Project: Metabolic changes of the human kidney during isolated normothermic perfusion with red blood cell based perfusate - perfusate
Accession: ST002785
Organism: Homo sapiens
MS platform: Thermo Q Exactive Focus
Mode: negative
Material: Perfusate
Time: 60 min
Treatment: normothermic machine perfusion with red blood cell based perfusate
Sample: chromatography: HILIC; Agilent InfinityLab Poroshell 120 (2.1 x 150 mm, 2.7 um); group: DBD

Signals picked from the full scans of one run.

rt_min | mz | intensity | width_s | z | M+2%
1.57 | 236.971 | 1.0e5 | 18 | - | -
1.57 | 186.077 | 7.8e4 | 45 | - | -
1.57 | 146.908 | 5.9e4 | 10 | - | -
1.57 | 224.062 | 4.6e4 | 4 | - | -
1.57 | 123.027 | 4.4e4 | 12 | - | -
1.57 | 147.004 | 4.2e4 | 16 | - | -
1.57 | 163.008 | 3.4e4 | 24 | - | -
1.58 | 123.902 | 2.7e5 | 18 | - | -
1.58 | 155.874 | 2.6e5 | 15 | - | -
1.58 | 234.976 | 2.4e5 | 19 | - | -
1.58 | 157.872 | 1.3e5 | 15 | - | -
1.58 | 125.900 | 1.1e5 | 11 | - | -
1.58 | 247.990 | 1.0e5 | 12 | - | -
1.58 | 235.973 | 9.1e4 | 16 | - | -
1.58 | 428.102 | 6.7e4 | 14 | - | -
1.58 | 223.020 | 6.0e4 | 16 | - | -
1.58 | 173.009 | 5.8e4 | 10 | - | -
1.58 | 235.953 | 5.1e4 | 14 | - | -
1.58 | 83.025 | 4.7e4 | 11 | - | -
1.58 | 127.897 | 4.4e4 | 16 | - | -
1.58 | 169.025 | 4.2e4 | 10 | - | -
1.58 | 159.066 | 3.5e4 | 13 | - | -
1.58 | 149.944 | 3.0e4 | 12 | - | -
1.58 | 368.081 | 1.4e5 | 14 | - | -
1.58 | 113.022 | 1.3e5 | 14 | - | -
1.58 | 147.946 | 6.2e4 | 11 | - | -
1.58 | 119.000 | 3.4e4 | 15 | - | -
1.59 | 145.098 | 3.7e4 | 10 | - | -
1.59 | 167.983 | 3.0e4 | 14 | - | -
1.59 | 137.035 | 1.2e5 | 17 | - | -
1.60 | 85.029 | 5.9e4 | 24 | - | -
1.61 | 304.078 | 5.3e4 | 11 | - | -
1.61 | 201.821 | 3.8e4 | 10 | - | -
1.61 | 254.961 | 3.7e4 | 14 | - | -
1.61 | 143.991 | 3.6e4 | 11 | - | -
1.61 | 186.973 | 3.3e4 | 13 | - | -
1.61 | 176.817 | 2.1e5 | 14 | - | -
1.61 | 101.981 | 3.7e4 | 13 | - | -
1.61 | 178.051 | 3.6e4 | 10 | - | -
1.61 | 124.040 | 3.1e4 | 16 | - | -
1.62 | 235.036 | 7.3e4 | 17 | - | -
1.62 | 224.763 | 4.4e4 | 6 | - | -
1.62 | 116.043 | 4.4e4 | 10 | - | -
1.62 | 416.156 | 1.7e5 | 3 | 1 | -
1.62 | 113.097 | 1.5e5 | 5 | - | -
1.62 | 331.162 | 9.7e4 | 10 | - | -
1.62 | 222.764 | 5.3e4 | 7 | - | -
1.62 | 232.979 | 4.3e4 | 14 | - | -
1.62 | 203.129 | 4.2e4 | 19 | - | -
1.62 | 199.823 | 3.4e4 | 5 | - | -
1.62 | 179.918 | 3.0e4 | 9 | - | -
1.63 | 141.092 | 1.3e5 | 6 | - | -
1.63 | 185.118 | 1.2e5 | 13 | - | -
1.63 | 121.039 | 1.1e5 | 24 | - | -
1.63 | 130.087 | 8.9e4 | 34 | - | -
1.63 | 142.917 | 7.9e4 | 17 | - | -
1.63 | 173.019 | 6.7e4 | 21 | - | -
1.63 | 188.075 | 4.5e4 | 5 | - | -
1.63 | 169.849 | 4.5e4 | 9 | - | -
1.63 | 116.071 | 4.4e4 | 19 | - | -
1.63 | 300.094 | 3.7e4 | 14 | - | -
1.64 | 105.019 | 6.4e4 | 11 | - | -
1.64 | 262.005 | 3.1e4 | 8 | - | -
1.64 | 242.176 | 1.1e5 | 5 | - | -
1.64 | 140.919 | 8.5e4 | 17 | - | -
1.64 | 319.212 | 5.1e4 | 2 | - | -
1.64 | 143.035 | 4.1e4 | 20 | - | -
1.64 | 446.188 | 3.4e4 | 6 | - | -
1.64 | 111.000 | 3.4e4 | 21 | - | -
1.64 | 268.031 | 3.2e4 | 9 | - | -
1.65 | 127.001 | 2.1e5 | 20 | - | -
1.65 | 180.813 | 1.6e5 | 13 | - | -
1.65 | 101.024 | 1.3e5 | 19 | - | -
1.65 | 259.028 | 6.9e4 | 9 | - | -
1.65 | 174.059 | 6.9e4 | 8 | - | -
1.65 | 180.999 | 4.7e4 | 16 | - | -
1.65 | 156.991 | 2.3e5 | 24 | - | -
1.65 | 103.040 | 1.8e5 | 18 | - | -
1.65 | 181.009 | 6.6e4 | 14 | - | -
1.66 | 244.897 | 5.1e4 | 5 | - | -
1.67 | 159.047 | 4.5e4 | 3 | - | -
1.68 | 92.034 | 1.5e5 | 33 | - | -
1.68 | 135.047 | 7.4e4 | 19 | - | -
1.69 | 360.115 | 7.9e4 | 18 | - | -
1.69 | 254.015 | 3.1e4 | 8 | - | -
1.69 | 217.878 | 7.7e4 | 6 | - | -
1.70 | 159.157 | 3.3e4 | 11 | - | -
1.71 | 115.004 | 2.1e5 | 9 | - | -
1.71 | 129.019 | 1.9e5 | 17 | - | -
1.71 | 190.859 | 1.5e5 | 6 | - | -
1.72 | 247.892 | 5.1e4 | 6 | - | -
1.72 | 164.056 | 4.5e4 | 20 | - | -
1.72 | 213.784 | 4.0e4 | 8 | - | -
1.72 | 192.856 | 9.2e4 | 7 | - | -
1.72 | 214.021 | 5.5e4 | 17 | - | -
1.72 | 230.869 | 3.5e4 | 10 | - | -
1.74 | 218.876 | 2.6e5 | 5 | - | -
1.75 | 180.842 | 1.2e5 | 13 | - | -
1.75 | 220.873 | 8.6e4 | 6 | - | -
1.75 | 344.037 | 5.9e4 | 7 | - | -
1.75 | 237.804 | 3.4e4 | 9 | - | -
1.77 | 136.863 | 1.5e5 | 20 | - | -
1.77 | 195.851 | 4.5e4 | 7 | - | -
1.77 | 209.949 | 3.3e4 | 8 | - | -
1.77 | 119.070 | 3.0e4 | 8 | - | -
1.77 | 193.854 | 1.9e5 | 7 | - | -
1.77 | 178.844 | 1.1e5 | 14 | - | -
1.77 | 105.019 | 6.0e4 | 16 | - | -
1.77 | 235.809 | 5.6e4 | 6 | - | -
1.77 | 233.811 | 4.4e4 | 9 | - | -
1.78 | 169.834 | 1.8e5 | 10 | - | -
1.78 | 171.831 | 8.6e4 | 11 | - | -
1.78 | 229.119 | 7.2e4 | 12 | - | -
1.78 | 143.868 | 5.3e4 | 6 | - | -
1.78 | 157.976 | 4.1e4 | 19 | - | -
1.78 | 208.934 | 3.1e4 | 8 | - | -
1.79 | 125.900 | 5.2e4 | 5 | - | -
1.79 | 243.135 | 3.2e4 | 21 | - | -
1.80 | 163.840 | 1.7e5 | 10 | - | -
1.80 | 167.837 | 1.5e5 | 10 | - | -
1.80 | 206.792 | 4.1e4 | 9 | - | -
1.80 | 153.992 | 3.5e4 | 25 | - | -
1.80 | 432.151 | 3.2e4 | 13 | - | -
1.81 | 226.996 | 4.2e4 | 10 | - | -
1.82 | 138.890 | 9.9e4 | 9 | - | -
1.82 | 208.921 | 6.9e4 | 9 | - | -
1.84 | 208.789 | 5.8e4 | 9 | - | -
1.84 | 192.078 | 3.6e4 | 23 | - | -
1.84 | 210.786 | 3.5e4 | 9 | - | -
1.85 | 194.093 | 5.0e4 | 13 | - | -
1.86 | 134.937 | 4.1e4 | 6 | - | -
1.86 | 131.061 | 3.0e4 | 11 | - | -
1.87 | 153.868 | 1.1e5 | 8 | - | -
1.87 | 155.865 | 7.7e4 | 7 | - | -
1.87 | 180.078 | 4.8e4 | 17 | - | -
1.87 | 191.107 | 4.1e4 | 44 | - | -
1.87 | 116.010 | 5.6e4 | 53 | - | -
1.87 | 215.138 | 4.5e4 | 17 | - | -
1.87 | 134.853 | 4.4e4 | 6 | - | -
1.87 | 125.900 | 3.3e4 | 3 | - | -
1.88 | 161.108 | 9.5e4 | 13 | - | -
1.89 | 162.913 | 3.1e4 | 6 | - | -
1.90 | 254.997 | 6.2e4 | 11 | - | -
1.90 | 179.902 | 4.6e4 | 11 | - | -
1.90 | 235.915 | 3.0e4 | 6 | - | -
1.90 | 256.994 | 7.5e4 | 11 | - | -
1.90 | 217.854 | 7.2e4 | 8 | - | -
1.90 | 201.906 | 6.6e4 | 10 | - | -
1.90 | 177.905 | 6.0e4 | 11 | - | -
1.90 | 89.015 | 5.0e4 | 2 | - | -
1.90 | 338.067 | 3.9e4 | 8 | - | -
1.90 | 214.859 | 3.3e4 | 6 | - | -
1.91 | 174.887 | 1.6e5 | 10 | - | -
1.91 | 117.919 | 1.1e5 | 7 | - | -
1.91 | 336.070 | 9.3e4 | 9 | - | -
1.91 | 407.032 | 4.7e4 | 19 | - | -
1.91 | 232.979 | 3.8e4 | 4 | - | -
1.91 | 101.933 | 3.0e4 | 7 | - | -
1.92 | 100.933 | 2.5e5 | 8 | - | -
1.92 | 128.950 | 1.5e5 | 6 | - | -
1.92 | 113.926 | 1.4e5 | 7 | - | -
1.92 | 132.942 | 7.6e4 | 5 | - | -
1.92 | 152.939 | 6.1e4 | 8 | - | -
1.92 | 133.923 | 5.7e4 | 8 | - | -
1.92 | 76.970 | 4.0e4 | 8 | - | -
1.92 | 186.973 | 3.2e4 | 4 | - | -
1.92 | 131.944 | 2.7e5 | 7 | - | -
1.92 | 136.991 | 4.0e4 | 8 | - | -
1.93 | 118.969 | 9.5e4 | 10 | - | -
1.94 | 176.884 | 5.3e4 | 10 | - | -
1.94 | 223.020 | 5.0e4 | 6 | - | -
1.94 | 95.980 | 4.7e4 | 7 | - | -
1.94 | 344.037 | 3.3e4 | 6 | - | -
1.95 | 156.001 | 2.2e5 | 8 | - | -
1.95 | 120.035 | 1.1e5 | 9 | - | -
1.95 | 151.043 | 9.2e4 | 21 | - | -
1.95 | 217.034 | 6.9e4 | 6 | - | -
1.95 | 99.925 | 6.1e4 | 9 | - | -
1.95 | 265.148 | 2.7e5 | 8 | 1 | -
1.95 | 339.199 | 2.6e5 | 8 | 1 | -
1.95 | 236.096 | 1.3e5 | 8 | - | -
1.95 | 124.984 | 1.3e5 | 10 | - | -
1.95 | 255.090 | 9.4e4 | 7 | - | -
1.95 | 129.019 | 9.0e4 | 6 | - | -
1.95 | 176.983 | 9.0e4 | 6 | - | -
1.95 | 239.129 | 9.0e4 | 7 | - | -
1.95 | 199.064 | 7.2e4 | 7 | - | -
1.95 | 161.108 | 5.2e4 | 4 | - | -
1.95 | 219.058 | 4.0e4 | 6 | - | -
1.95 | 428.102 | 3.2e4 | 4 | - | -
1.96 | 80.965 | 3.6e4 | 7 | - | -
1.96 | 205.159 | 1.7e5 | 38 | - | -
1.96 | 158.049 | 1.6e5 | 8 | - | -
1.96 | 241.106 | 6.0e4 | 6 | - | -
1.96 | 207.012 | 5.3e4 | 7 | - | -
1.96 | 249.099 | 4.7e4 | 6 | - | -
1.96 | 193.087 | 4.1e4 | 5 | - | -
1.96 | 329.248 | 3.1e4 | 2 | - | -
1.97 | 309.279 | 1.2e5 | 4 | - | -
1.97 | 312.172 | 8.3e4 | 7 | - | -
1.97 | 185.049 | 5.1e4 | 7 | - | -
1.97 | 258.991 | 3.3e4 | 15 | - | -
1.98 | 305.248 | 8.4e4 | 4 | - | -
1.98 | 171.012 | 7.5e4 | 5 | - | -
1.98 | 124.991 | 7.4e4 | 8 | - | -
1.98 | 224.077 | 5.8e4 | 8 | - | -
1.98 | 341.205 | 3.8e4 | 3 | - | -
1.98 | 273.080 | 3.2e4 | 5 | - | -
1.98 | 171.066 | 3.0e4 | 11 | - | -
1.98 | 166.022 | 1.1e5 | 10 | - | -
1.98 | 363.251 | 9.3e4 | 4 | - | -
1.98 | 192.989 | 8.7e4 | 7 | - | -
1.98 | 309.173 | 8.4e4 | 10 | - | -
1.98 | 339.208 | 8.2e4 | 2 | - | -
1.98 | 307.264 | 7.7e4 | 4 | - | -
1.98 | 131.957 | 5.3e4 | 8 | - | -
1.98 | 142.982 | 4.9e4 | 9 | - | -
1.98 | 295.264 | 4.6e4 | 3 | - | -
1.98 | 231.921 | 4.4e4 | 16 | - | -
1.98 | 381.373 | 4.1e4 | 4 | - | -
1.98 | 192.033 | 3.7e4 | 6 | - | -
1.98 | 173.990 | 3.1e4 | 6 | - | -
1.99 | 222.080 | 1.8e5 | 8 | - | -
1.99 | 343.265 | 1.6e5 | 3 | - | -
1.99 | 327.232 | 1.3e5 | 3 | - | -
1.99 | 118.932 | 1.2e5 | 9 | - | -
1.99 | 367.358 | 1.1e5 | 5 | - | -
1.99 | 94.990 | 9.1e4 | 8 | - | -
1.99 | 341.269 | 8.8e4 | 5 | - | -
1.99 | 180.033 | 6.4e4 | 7 | - | -
1.99 | 339.326 | 5.8e4 | 4 | - | -
1.99 | 160.046 | 5.6e4 | 7 | - | -
1.99 | 395.389 | 5.0e4 | 4 | - | -
1.99 | 342.270 | 4.5e4 | 3 | - | -
1.99 | 202.960 | 4.0e4 | 9 | - | -
1.99 | 341.249 | 4.0e4 | 2 | - | -
1.99 | 194.049 | 4.0e4 | 7 | - | -
1.99 | 270.088 | 3.9e4 | 4 | - | -
1.99 | 116.894 | 3.7e4 | 7 | - | -
1.99 | 446.188 | 3.5e4 | 6 | - | -
1.99 | 88.004 | 3.4e4 | 8 | - | -
1.99 | 99.972 | 3.1e4 | 10 | - | -
1.99 | 345.281 | 2.5e5 | 3 | 1 | -
1.99 | 315.209 | 2.1e5 | 3 | 1 | 31
1.99 | 224.062 | 2.0e5 | 5 | 2 | -
1.99 | 311.295 | 1.9e5 | 4 | 1 | -
1.99 | 213.964 | 1.5e5 | 9 | - | -
1.99 | 375.220 | 1.4e5 | 3 | 1 | -
1.99 | 365.267 | 1.4e5 | 3 | - | -
1.99 | 197.060 | 7.0e4 | 7 | - | -
1.99 | 329.269 | 6.6e4 | 3 | - | -
1.99 | 297.279 | 6.0e4 | 4 | - | -
1.99 | 133.991 | 4.7e4 | 7 | - | -
1.99 | 353.199 | 4.0e4 | 6 | - | -
1.99 | 280.069 | 3.9e4 | 10 | - | -
1.99 | 119.976 | 3.8e4 | 9 | - | -
2.00 | 267.233 | 2.5e5 | 3 | 1 | -
2.00 | 337.235 | 2.4e5 | 2 | 1 | -
2.00 | 297.152 | 1.8e5 | 8 | - | -
2.00 | 341.222 | 1.3e5 | 3 | - | -
2.00 | 343.284 | 1.2e5 | 3 | - | -
2.00 | 97.965 | 1.0e5 | 11 | - | -
2.00 | 217.061 | 9.3e4 | 8 | - | -
2.00 | 539.504 | 8.9e4 | 2 | - | -
2.00 | 122.976 | 8.2e4 | 7 | - | -
2.00 | 344.285 | 7.8e4 | 2 | - | -
2.00 | 289.193 | 7.2e4 | 3 | - | -
2.00 | 89.015 | 7.1e4 | 7 | - | -
2.00 | 365.236 | 6.3e4 | 2 | - | -
2.00 | 537.488 | 5.4e4 | 2 | - | -
2.00 | 302.065 | 3.8e4 | 8 | - | -
2.00 | 570.349 | 3.6e4 | 1 | - | -
2.00 | 343.219 | 3.4e4 | 2 | - | -
2.00 | 252.127 | 3.3e4 | 7 | - | -
2.00 | 287.082 | 3.3e4 | 8 | - | -
2.00 | 313.191 | 2.0e5 | 2 | - | -
2.00 | 88.012 | 1.5e5 | 8 | - | -
2.00 | 511.473 | 1.2e5 | 1 | - | -
2.00 | 301.238 | 1.2e5 | 3 | - | -
2.00 | 272.063 | 1.2e5 | 10 | - | -
2.00 | 225.007 | 1.1e5 | 3 | - | -
2.00 | 404.014 | 9.5e4 | 9 | - | -
2.00 | 215.033 | 9.1e4 | 9 | - | -
2.00 | 349.205 | 8.9e4 | 2 | - | -
2.00 | 337.204 | 8.2e4 | 2 | - | -
2.00 | 315.188 | 7.8e4 | 2 | - | -
2.00 | 542.318 | 6.8e4 | 2 | - | -
2.00 | 173.005 | 5.3e4 | 8 | - | -
2.00 | 169.063 | 5.1e4 | 10 | - | -
2.00 | 378.312 | 4.9e4 | 1 | - | -
2.00 | 137.024 | 3.7e4 | 3 | - | -
2.00 | 295.107 | 3.3e4 | 6 | - | -
2.00 | 357.937 | 3.2e4 | 16 | - | -
2.00 | 194.987 | 3.1e4 | 6 | - | -
2.01 | 201.063 | 2.1e5 | 8 | - | -
2.01 | 278.995 | 1.4e5 | 3 | - | -
2.01 | 239.201 | 1.2e5 | 2 | - | -
2.01 | 349.352 | 1.1e5 | 2 | - | -
2.01 | 336.374 | 8.9e4 | 2 | - | -
2.01 | 510.611 | 8.1e4 | 1 | - | -
2.01 | 312.329 | 7.4e4 | 1 | - | -
2.01 | 323.189 | 7.2e4 | 1 | - | -
2.01 | 280.991 | 6.7e4 | 2 | - | -
2.01 | 315.041 | 6.1e4 | 8 | - | -
2.01 | 152.002 | 6.0e4 | 3 | - | -
2.01 | 289.341 | 5.9e4 | 2 | - | -
2.01 | 251.352 | 5.6e4 | 2 | - | -
2.01 | 186.052 | 4.2e4 | 7 | - | -
2.01 | 86.025 | 3.7e4 | 8 | - | -
2.02 | 290.347 | 2.3e5 | 2 | - | -
2.02 | 213.186 | 1.7e5 | 2 | - | -
2.02 | 225.186 | 1.6e5 | 2 | - | -
2.02 | 313.385 | 1.2e5 | 2 | - | -
2.02 | 327.253 | 1.1e5 | 3 | - | -
2.02 | 165.894 | 9.1e4 | 19 | - | -
2.02 | 187.097 | 8.1e4 | 3 | - | -
2.02 | 292.344 | 7.9e4 | 2 | - | -
2.02 | 300.376 | 5.2e4 | 2 | - | -
2.02 | 248.080 | 5.1e4 | 4 | - | -
2.02 | 263.023 | 4.9e4 | 5 | - | -
2.02 | 313.069 | 4.8e4 | 1 | - | -
2.02 | 313.238 | 4.4e4 | 3 | - | -
2.02 | 266.803 | 4.2e4 | 19 | - | -
2.02 | 425.363 | 3.8e4 | 6 | - | -
2.02 | 152.883 | 2.5e5 | 11 | - | -
2.02 | 150.886 | 2.4e5 | 17 | - | -
2.02 | 96.922 | 1.7e5 | 109 | - | -
2.02 | 163.896 | 8.7e4 | 20 | - | -
2.02 | 154.881 | 7.8e4 | 13 | - | -
2.02 | 110.899 | 7.7e4 | 10 | - | -
2.02 | 326.048 | 7.4e4 | 9 | - | -
2.02 | 208.845 | 7.4e4 | 14 | - | -
2.02 | 439.969 | 7.2e4 | 5 | - | -
2.02 | 233.918 | 6.7e4 | 10 | - | -
2.02 | 214.047 | 6.7e4 | 2 | - | -
2.02 | 197.038 | 6.6e4 | 9 | - | -
2.02 | 384.006 | 6.5e4 | 5 | - | -
2.02 | 238.343 | 5.5e4 | 2 | - | -
2.02 | 173.082 | 5.0e4 | 3 | - | -
2.02 | 117.983 | 4.8e4 | 10 | - | -
2.02 | 287.222 | 4.1e4 | 2 | - | -
2.02 | 368.002 | 4.1e4 | 2 | - | -
2.02 | 99.962 | 3.9e4 | 10 | - | -
2.02 | 299.222 | 3.9e4 | 2 | - | -
2.02 | 441.966 | 3.8e4 | 5 | - | -
2.02 | 397.332 | 3.6e4 | 1 | - | -
2.02 | 243.009 | 3.2e4 | 6 | - | -
2.03 | 116.004 | 2.0e5 | 107 | - | -
2.03 | 185.154 | 2.0e5 | 2 | - | -
2.03 | 121.944 | 1.9e5 | 16 | - | -
2.03 | 118.001 | 1.6e5 | 106 | - | -
2.03 | 108.902 | 1.2e5 | 10 | - | -
2.03 | 210.842 | 9.5e4 | 20 | - | -
2.03 | 241.012 | 8.6e4 | 5 | - | -
2.03 | 437.972 | 6.0e4 | 15 | - | -
2.03 | 268.801 | 6.0e4 | 23 | - | -
2.03 | 212.839 | 5.5e4 | 16 | - | -
2.03 | 270.798 | 4.9e4 | 16 | - | -
2.03 | 226.966 | 4.3e4 | 13 | - | -
2.03 | 295.227 | 4.0e4 | 2 | - | -
2.03 | 222.314 | 3.9e4 | 2 | - | -
2.03 | 366.004 | 3.3e4 | 8 | - | -
2.03 | 247.990 | 3.2e4 | 51 | - | -
2.03 | 297.243 | 1.8e5 | 3 | 1 | -
2.03 | 145.050 | 1.1e5 | 2 | - | -
2.03 | 403.154 | 9.2e4 | 2 | - | -
2.03 | 183.139 | 6.2e4 | 3 | - | -
2.03 | 131.010 | 6.0e4 | 4 | - | -
2.03 | 163.040 | 5.6e4 | 3 | - | -
2.03 | 150.075 | 4.1e4 | 14 | - | -
2.04 | 304.143 | 2.5e5 | 3 | - | -
2.04 | 306.140 | 9.4e4 | 2 | - | -
2.04 | 269.212 | 8.5e4 | 3 | - | -
2.04 | 299.259 | 8.1e4 | 3 | - | -
2.05 | 356.171 | 2.0e5 | 3 | 1 | -
2.05 | 248.973 | 1.5e5 | 35 | - | -
2.05 | 169.123 | 1.3e5 | 3 | - | -
2.05 | 271.228 | 1.0e5 | 4 | - | -
2.05 | 161.108 | 1.0e5 | 7 | - | -
2.05 | 217.144 | 9.8e4 | 3 | - | -
2.05 | 249.113 | 8.0e4 | 2 | - | -
2.05 | 215.138 | 5.1e4 | 50 | - | -
2.05 | 153.092 | 3.9e4 | 2 | - | -
2.05 | 206.792 | 3.2e4 | 5 | - | -
2.05 | 176.817 | 3.0e4 | 5 | - | -
2.05 | 236.105 | 1.6e5 | 3 | - | -
2.05 | 221.154 | 1.1e5 | 3 | - | -
2.05 | 167.836 | 6.3e4 | 3 | - | -
2.05 | 220.146 | 5.6e4 | 3 | - | -
2.05 | 185.045 | 5.4e4 | 4 | - | -
2.05 | 155.108 | 5.1e4 | 7 | - | -
2.05 | 178.815 | 4.8e4 | 5 | - | -
2.05 | 155.866 | 4.5e4 | 19 | - | -
2.05 | 211.058 | 3.9e4 | 3 | - | -
2.05 | 167.108 | 3.7e4 | 5 | - | -
2.05 | 187.014 | 3.4e4 | 5 | - | -
2.05 | 375.099 | 3.0e4 | 2 | - | -
2.06 | 187.051 | 2.2e5 | 3 | - | -
2.06 | 203.129 | 1.1e5 | 4 | - | -
2.06 | 373.101 | 3.6e4 | 2 | - | -
